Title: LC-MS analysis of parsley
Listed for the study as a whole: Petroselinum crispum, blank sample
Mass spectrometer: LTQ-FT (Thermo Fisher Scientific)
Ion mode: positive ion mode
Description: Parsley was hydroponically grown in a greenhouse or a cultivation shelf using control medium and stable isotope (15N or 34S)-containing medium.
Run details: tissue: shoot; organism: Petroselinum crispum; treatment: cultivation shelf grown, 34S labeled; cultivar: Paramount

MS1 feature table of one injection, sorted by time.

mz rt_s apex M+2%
555.2923 2014 1.0e5 2
593.1996 2014 7.0e4 2
449.1091 2014 2.9e4 -
529.2411 2014 2.2e4 -
398.2031 2014 2.0e4 -
543.2197 2017 8.8e4 2
541.2409 2017 4.9e4 -
733.3418 2017 2.5e4 -
188.0710 2017 1.7e4 -
521.2011 2019 2.9e4 4
553.2776 2019 2.7e4 9
689.2795 2019 2.4e4 -
647.3043 2019 1.9e4 12
528.3032 2019 1.9e4 -
415.1608 2022 6.5e4 -
663.2424 2022 5.1e4 -
451.1823 2022 2.9e4 -
573.2676 2024 1.1e5 2
468.2088 2024 1.0e5 -
496.2410 2024 2.8e4 -
529.2509 2027 7.7e4 -
337.1503 2029 7.1e4 -
339.0931 2029 5.6e4 -
321.0825 2029 3.4e4 -
613.1592 2029 3.0e4 6
492.2098 2031 3.4e4 -
910.3245 2031 3.0e4 8
577.1579 2034 2.0e4 -
502.2153 2036 3.6e4 -
538.1790 2038 3.4e4 -
389.1094 2038 2.3e4 -
339.0932 2041 6.5e4 -
387.2067 2043 1.0e5 -
619.2094 2043 1.9e4 -
485.1075 2046 9.0e4 -
454.2300 2046 8.4e4 -
893.2978 2046 5.6e4 -
582.7907 2046 4.3e4 -
582.5400 2046 2.7e4 -
832.3493 2048 7.1e4 4
683.2792 2048 4.3e4 -
485.2400 2050 2.0e4 -
471.2456 2053 3.9e4 -
265.0925 2055 1.2e5 -
433.1720 2055 7.5e4 -
295.1032 2055 7.3e4 -
396.1367 2055 5.8e4 -
633.2634 2055 5.1e4 -
948.3937 2055 4.8e4 -
369.1769 2055 4.6e4 -
518.2468 2055 3.6e4 -
386.1954 2055 2.5e4 -
427.1464 2055 2.2e4 -
388.1507 2055 1.5e4 -
366.2134 2057 1.1e5 -
790.2598 2057 1.1e5 3
775.3041 2057 9.7e4 -
580.2219 2057 9.6e4 -
759.3303 2057 6.2e4 -
764.3073 2057 6.2e4 -
394.2449 2057 6.0e4 -
507.2094 2057 5.6e4 -
391.1589 2057 5.6e4 -
422.0887 2057 3.5e4 -
761.3063 2057 3.5e4 -
627.1589 2057 2.4e4 -
756.3215 2057 2.2e4 -
483.2092 2057 1.9e4 -
781.3134 2057 1.8e4 -
572.2360 2057 1.7e4 -
415.1614 2060 3.1e4 -
387.1429 2060 2.2e4 -
410.2038 2060 2.0e4 -
331.1034 2060 1.6e4 -
803.2272 2064 9.7e4 5
436.1831 2064 1.6e4 -
454.1919 2067 9.6e4 -
495.2449 2067 4.1e4 -
512.2718 2067 3.5e4 -
331.1031 2067 2.4e4 -
428.2143 2067 1.8e4 -
540.1932 2069 2.9e4 -
326.1453 2069 2.0e4 -
483.2448 2072 6.0e4 -
516.1937 2074 2.2e4 -
318.1189 2077 4.4e4 -
485.2602 2077 3.1e4 -
341.0874 2082 1.9e4 -
531.2088 2087 1.7e4 -
353.1965 2089 7.8e4 -
406.2445 2089 6.6e4 -
427.2184 2089 6.5e4 -
370.2080 2089 6.4e4 2
497.2758 2089 6.2e4 -
363.1059 2089 4.6e4 5
434.2760 2089 3.4e4 -
325.1500 2089 3.4e4 -
666.3199 2089 2.8e4 -
427.1742 2089 2.0e4 -
351.1782 2092 6.2e4 -
702.2058 2092 2.4e4 11
400.2550 2097 6.2e4 -
456.2088 2099 1.9e4 -
454.2296 2099 1.8e4 -
356.2286 2102 1.7e4 -
387.0933 2102 1.7e4 -
580.1891 2104 2.5e4 -
485.2595 2107 4.1e4 -
444.2087 2109 5.3e4 -
367.1343 2109 5.1e4 -
325.0927 2112 1.9e4 -
433.1142 2112 1.9e4 -
406.1717 2114 4.7e4 -
467.1563 2114 2.7e4 -
427.1585 2119 3.3e4 -
442.1454 2122 1.2e5 -
457.1133 2122 4.5e4 -
439.2187 2124 2.4e4 -
399.1660 2127 7.4e4 -
325.0926 2127 4.8e4 -
312.1660 2127 3.8e4 -
434.2032 2127 3.4e4 -
381.1766 2127 1.8e4 -
426.2344 2129 5.1e4 -
713.1588 2129 4.6e4 4
419.1327 2129 3.9e4 -
692.3362 2129 1.6e4 -
428.2137 2132 1.2e5 -
474.2193 2132 1.0e5 -
778.3733 2132 4.2e4 5
457.1930 2132 2.5e4 -
295.1031 2132 1.9e4 -
400.1824 2134 1.3e5 1
421.1118 2134 9.4e4 4
455.2403 2134 3.0e4 -
405.1380 2134 1.7e4 -
507.2086 2136 4.6e4 -
430.2294 2136 4.3e4 -
573.3036 2139 8.2e4 1
383.1559 2139 3.8e4 -
471.2451 2139 2.2e4 -
509.2876 2139 1.9e4 -
485.2585 2144 5.4e4 -
476.1781 2146 4.2e4 -
589.1899 2146 2.7e4 -
619.2525 2148 2.3e4 -
645.3256 2150 1.2e5 3
291.1445 2150 2.8e4 -
263.1132 2150 1.6e4 -
441.2346 2155 5.3e4 -
483.2357 2155 2.2e4 -
389.2183 2157 6.1e4 -
478.2303 2157 3.7e4 -
828.3547 2157 1.8e4 -
526.2517 2160 2.1e4 -
281.1340 2160 1.8e4 -
444.2094 2160 1.7e4 -
347.1714 2160 1.6e4 -
642.1774 2162 1.3e5 -
339.0934 2162 2.6e4 -
707.1306 2164 4.5e4 5
670.2378 2164 4.3e4 -
521.2617 2164 2.4e4 -
485.2113 2167 7.9e4 4
365.0646 2167 5.9e4 4
372.1666 2167 5.9e4 -
489.1624 2167 1.9e4 68
523.1812 2169 3.3e4 -
969.4457 2169 2.9e4 13
309.1918 2169 2.2e4 -
530.2833 2169 2.1e4 -
499.2352 2169 1.9e4 -
502.2516 2171 9.5e4 -
425.0941 2173 1.4e5 1
407.0836 2173 3.5e4 -
476.1882 2173 3.5e4 -
371.2078 2173 2.6e4 -
481.1575 2173 1.7e4 -
473.1929 2180 3.4e4 -
504.2212 2183 9.7e4 -
325.1405 2183 9.3e4 2
516.2309 2183 6.6e4 3
479.1207 2185 6.0e4 -
642.1633 2185 1.7e4 -
525.1969 2187 1.7e4 -
733.2858 2190 5.1e4 5
859.2193 2190 4.6e4 5
346.1872 2192 4.4e4 -
465.2351 2192 2.4e4 -
374.2188 2192 1.7e4 -
727.2116 2194 1.1e5 6
838.3892 2194 1.9e4 -
533.1889 2197 3.9e4 -
478.2305 2197 2.5e4 -
450.1988 2199 4.6e4 -
550.2155 2199 3.2e4 -
398.2037 2199 2.5e4 -
433.1722 2201 4.9e4 -
355.0968 2201 1.6e4 -
577.1582 2204 3.9e4 -
